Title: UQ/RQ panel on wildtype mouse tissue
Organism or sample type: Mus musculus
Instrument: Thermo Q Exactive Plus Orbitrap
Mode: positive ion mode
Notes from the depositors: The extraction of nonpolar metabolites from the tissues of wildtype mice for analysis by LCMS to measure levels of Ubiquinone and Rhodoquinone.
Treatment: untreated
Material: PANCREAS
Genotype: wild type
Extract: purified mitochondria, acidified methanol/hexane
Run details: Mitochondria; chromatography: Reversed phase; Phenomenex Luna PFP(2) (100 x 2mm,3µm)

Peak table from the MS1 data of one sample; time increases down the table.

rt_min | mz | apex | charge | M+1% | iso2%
5.02 | 621.544 | 3.4e4 | - | - | -
5.02 | 799.647 | 3.3e4 | - | - | -
5.02 | 911.729 | 3.3e4 | - | - | -
5.02 | 654.641 | 3.3e4 | - | - | -
5.02 | 869.738 | 3.2e4 | - | - | -
5.02 | 724.655 | 3.0e4 | - | - | -
5.02 | 921.720 | 2.8e4 | - | - | -
5.02 | 907.651 | 2.6e4 | - | - | -
5.02 | 748.681 | 2.6e4 | - | - | -
5.02 | 852.744 | 2.6e4 | - | - | -
5.02 | 899.750 | 2.4e4 | - | - | -
5.02 | 616.178 | 2.3e4 | - | - | -
5.02 | 910.704 | 2.2e4 | - | - | -
5.02 | 747.556 | 2.2e4 | - | - | -
5.02 | 782.694 | 2.1e4 | - | - | -
5.03 | 642.604 | 6.2e4 | 1 | 58 | -
5.03 | 800.480 | 5.7e4 | - | - | -
5.03 | 825.668 | 3.8e4 | - | - | -
5.03 | 798.487 | 3.4e4 | - | - | -
5.03 | 834.763 | 3.1e4 | - | - | -
5.03 | 876.775 | 3.0e4 | - | - | -
5.03 | 898.753 | 2.3e4 | - | - | -
5.03 | 807.760 | 2.3e4 | - | - | -
5.03 | 990.725 | 2.2e4 | - | - | -
5.03 | 667.643 | 2.1e4 | - | - | -
5.04 | 648.855 | 7.9e4 | 1 | 51 | -
5.04 | 772.627 | 7.1e4 | - | - | -
5.04 | 801.475 | 5.5e4 | 1 | 60 | -
5.04 | 600.616 | 3.7e4 | - | - | -
5.04 | 735.694 | 3.4e4 | - | - | -
5.04 | 734.695 | 3.3e4 | - | - | -
5.04 | 756.650 | 2.8e4 | - | - | -
5.04 | 631.838 | 2.6e4 | - | - | -
5.04 | 648.921 | 2.6e4 | - | - | -
5.04 | 930.741 | 2.6e4 | - | - | -
5.04 | 872.725 | 2.6e4 | - | - | -
5.04 | 935.714 | 2.5e4 | - | - | -
5.04 | 824.726 | 2.2e4 | - | - | -
5.04 | 933.698 | 2.0e4 | - | - | -
5.05 | 648.404 | 7.9e4 | - | - | -
5.05 | 771.609 | 6.8e4 | - | - | -
5.05 | 745.597 | 6.0e4 | - | - | -
5.05 | 799.484 | 5.9e4 | - | - | -
5.05 | 630.401 | 5.3e4 | - | - | -
5.05 | 705.542 | 4.1e4 | - | - | -
5.05 | 794.705 | 4.1e4 | - | - | -
5.05 | 704.521 | 3.4e4 | - | - | -
5.05 | 955.722 | 3.2e4 | - | - | -
5.05 | 826.152 | 2.8e4 | - | - | -
5.05 | 607.385 | 2.4e4 | - | - | -
5.05 | 648.338 | 2.3e4 | - | - | -
5.05 | 893.702 | 2.3e4 | - | - | -
5.05 | 840.566 | 2.3e4 | - | - | -
5.06 | 792.678 | 8.4e4 | - | - | -
5.06 | 797.640 | 8.3e4 | - | - | -
5.06 | 833.595 | 8.1e4 | - | - | -
5.06 | 766.666 | 8.0e4 | 1 | 55 | 42
5.06 | 740.645 | 6.0e4 | 1 | 70 | -
5.06 | 639.666 | 5.6e4 | 1 | 26 | -
5.06 | 676.658 | 5.2e4 | - | - | -
5.06 | 796.517 | 4.4e4 | - | - | -
5.06 | 806.733 | 4.0e4 | 1 | 51 | -
5.06 | 753.519 | 4.0e4 | - | - | -
5.06 | 767.529 | 3.5e4 | - | - | -
5.06 | 679.480 | 3.4e4 | - | - | -
5.06 | 734.705 | 3.2e4 | - | - | -
5.06 | 793.704 | 3.0e4 | - | - | -
5.06 | 656.524 | 2.7e4 | - | - | -
5.06 | 790.720 | 2.5e4 | - | - | -
5.06 | 725.552 | 2.5e4 | - | - | -
5.06 | 605.404 | 2.1e4 | - | - | -
5.06 | 688.621 | 2.1e4 | - | - | -
5.06 | 768.542 | 2.1e4 | - | - | -
5.07 | 782.561 | 3.5e4 | - | - | -
5.07 | 902.684 | 3.4e4 | - | - | -
5.07 | 780.698 | 3.2e4 | 1 | 67 | -
5.07 | 856.697 | 3.2e4 | - | - | -
5.07 | 834.221 | 2.9e4 | 1 | 80 | -
5.07 | 855.174 | 2.9e4 | - | - | -
5.07 | 926.769 | 2.8e4 | - | - | -
5.07 | 879.586 | 2.4e4 | - | - | -
5.07 | 867.747 | 2.3e4 | - | - | -
5.07 | 864.774 | 2.3e4 | - | - | -
5.07 | 706.535 | 2.2e4 | - | - | -
5.08 | 817.469 | 6.0e4 | - | - | -
5.08 | 615.623 | 4.3e4 | - | - | -
5.08 | 732.676 | 4.2e4 | - | - | -
5.08 | 836.579 | 3.9e4 | 1 | 52 | -
5.08 | 733.678 | 3.2e4 | - | - | -
5.08 | 750.698 | 3.2e4 | 1 | 55 | -
5.08 | 850.765 | 3.1e4 | - | - | -
5.08 | 687.392 | 2.6e4 | - | - | -
5.08 | 909.720 | 2.5e4 | - | - | -
5.08 | 785.583 | 2.4e4 | - | - | -
5.08 | 848.785 | 2.3e4 | - | - | -
5.08 | 669.628 | 2.2e4 | - | - | -
5.09 | 774.447 | 4.7e4 | 1 | 50 | -
5.09 | 835.584 | 4.3e4 | - | - | -
5.09 | 774.590 | 2.7e4 | - | - | -
5.09 | 776.573 | 2.6e4 | - | - | -
5.10 | 710.510 | 4.3e4 | - | - | -
5.10 | 790.740 | 3.1e4 | - | - | -
5.10 | 792.723 | 2.8e4 | - | - | -
5.10 | 669.428 | 2.8e4 | - | - | -
5.10 | 660.580 | 2.6e4 | - | - | -
5.10 | 817.645 | 2.5e4 | - | - | -
5.10 | 790.580 | 2.4e4 | - | - | -
5.10 | 601.467 | 2.4e4 | - | - | -
5.11 | 634.454 | 7.2e4 | - | - | -
5.11 | 883.693 | 5.4e4 | 2 | 64 | -
5.11 | 814.670 | 4.9e4 | 1 | 74 | -
5.11 | 714.513 | 4.0e4 | - | - | -
5.11 | 775.581 | 3.6e4 | - | - | -
5.11 | 722.669 | 3.4e4 | - | - | -
5.11 | 902.698 | 2.7e4 | - | - | -
5.11 | 724.532 | 2.7e4 | - | - | -
5.12 | 860.665 | 4.2e4 | - | - | -
5.12 | 771.668 | 4.0e4 | - | - | -
5.12 | 896.731 | 3.3e4 | - | - | -
5.12 | 820.754 | 2.5e4 | - | - | -
5.13 | 700.565 | 2.9e4 | - | - | -
5.13 | 738.520 | 2.7e4 | - | - | -
5.13 | 896.744 | 2.7e4 | - | - | -
5.13 | 940.779 | 2.1e4 | - | - | -
5.13 | 813.710 | 2.1e4 | - | - | -
5.15 | 668.635 | 5.6e4 | 1 | 40 | -
5.15 | 792.569 | 4.0e4 | - | - | -
5.15 | 913.733 | 3.9e4 | - | - | -
5.15 | 838.602 | 3.7e4 | - | - | -
5.15 | 706.670 | 3.4e4 | - | - | -
5.15 | 884.717 | 3.2e4 | - | - | -
5.15 | 921.666 | 2.9e4 | - | - | -
5.15 | 913.217 | 2.6e4 | - | - | -
5.15 | 724.670 | 2.5e4 | - | - | -
5.15 | 757.684 | 2.4e4 | - | - | -
5.15 | 975.761 | 2.1e4 | - | - | -
5.16 | 868.676 | 4.0e4 | - | - | -
5.16 | 917.702 | 3.7e4 | - | - | -
5.16 | 928.744 | 3.3e4 | - | - | -
5.16 | 941.740 | 3.3e4 | 2 | 70 | -
5.16 | 689.656 | 2.7e4 | - | - | -
5.16 | 748.539 | 2.5e4 | - | - | -
5.17 | 867.662 | 5.8e4 | - | - | -
5.17 | 688.644 | 5.0e4 | 1 | 64 | -
5.17 | 928.728 | 3.9e4 | - | - | -
5.17 | 669.537 | 3.9e4 | - | - | -
5.17 | 787.596 | 3.0e4 | - | - | -
5.17 | 752.700 | 2.1e4 | - | - | -
5.18 | 749.549 | 5.5e4 | - | - | -
5.18 | 688.637 | 3.7e4 | - | - | -
5.18 | 796.528 | 3.4e4 | - | - | -
5.18 | 765.518 | 2.7e4 | - | - | -
5.19 | 727.561 | 7.7e4 | - | - | -
5.19 | 641.588 | 3.6e4 | - | - | -
5.19 | 942.754 | 2.2e4 | - | - | -
5.20 | 916.710 | 3.0e4 | - | - | -
5.20 | 764.709 | 2.7e4 | - | - | -
5.20 | 853.735 | 2.3e4 | - | - | -
5.20 | 894.723 | 2.2e4 | - | - | -
5.20 | 643.613 | 2.2e4 | - | - | -
5.20 | 793.588 | 2.1e4 | - | - | -
5.21 | 645.633 | 8.4e4 | - | - | -
5.21 | 664.649 | 4.8e4 | 1 | 31 | -
5.21 | 811.587 | 2.6e4 | - | - | -
5.21 | 808.580 | 2.2e4 | - | - | -
5.22 | 646.624 | 3.9e4 | - | - | -
5.23 | 826.671 | 6.3e4 | - | - | -
5.23 | 684.636 | 5.9e4 | 1 | 56 | -
5.23 | 713.648 | 4.1e4 | - | - | -
5.23 | 822.755 | 2.6e4 | - | - | -
5.23 | 888.787 | 2.5e4 | - | - | -
5.23 | 808.733 | 2.5e4 | - | - | -
5.24 | 917.714 | 3.3e4 | - | - | -
5.24 | 911.733 | 2.6e4 | - | - | -
5.24 | 836.576 | 2.4e4 | - | - | -
5.24 | 808.722 | 2.3e4 | - | - | -
5.25 | 611.611 | 4.6e4 | - | - | -
5.25 | 912.748 | 3.2e4 | 1 | 87 | -
5.25 | 751.526 | 2.9e4 | - | - | -
5.25 | 885.726 | 2.7e4 | - | - | -
5.25 | 921.717 | 2.6e4 | 1 | 63 | -
5.25 | 937.749 | 2.6e4 | - | - | -
5.25 | 820.736 | 2.5e4 | 1 | 63 | -
5.25 | 930.735 | 2.5e4 | 1 | 72 | -
5.25 | 738.673 | 2.2e4 | - | - | -
5.26 | 600.614 | 4.0e4 | - | - | -
5.26 | 870.741 | 3.2e4 | - | - | -
5.26 | 924.768 | 2.0e4 | 1 | 70 | -
5.27 | 930.721 | 2.9e4 | 1 | 64 | -
5.27 | 827.706 | 2.8e4 | - | - | -
5.27 | 795.703 | 2.7e4 | - | - | -
5.27 | 848.780 | 2.6e4 | - | - | -
5.27 | 906.796 | 2.4e4 | - | - | -
5.27 | 850.783 | 2.3e4 | - | - | -
5.27 | 748.696 | 2.2e4 | 1 | 74 | -
5.28 | 768.677 | 4.3e4 | - | - | -
5.28 | 799.640 | 3.9e4 | - | - | -
5.28 | 696.654 | 3.7e4 | - | - | -
5.28 | 780.556 | 2.9e4 | - | - | -
5.28 | 898.762 | 2.4e4 | - | - | -
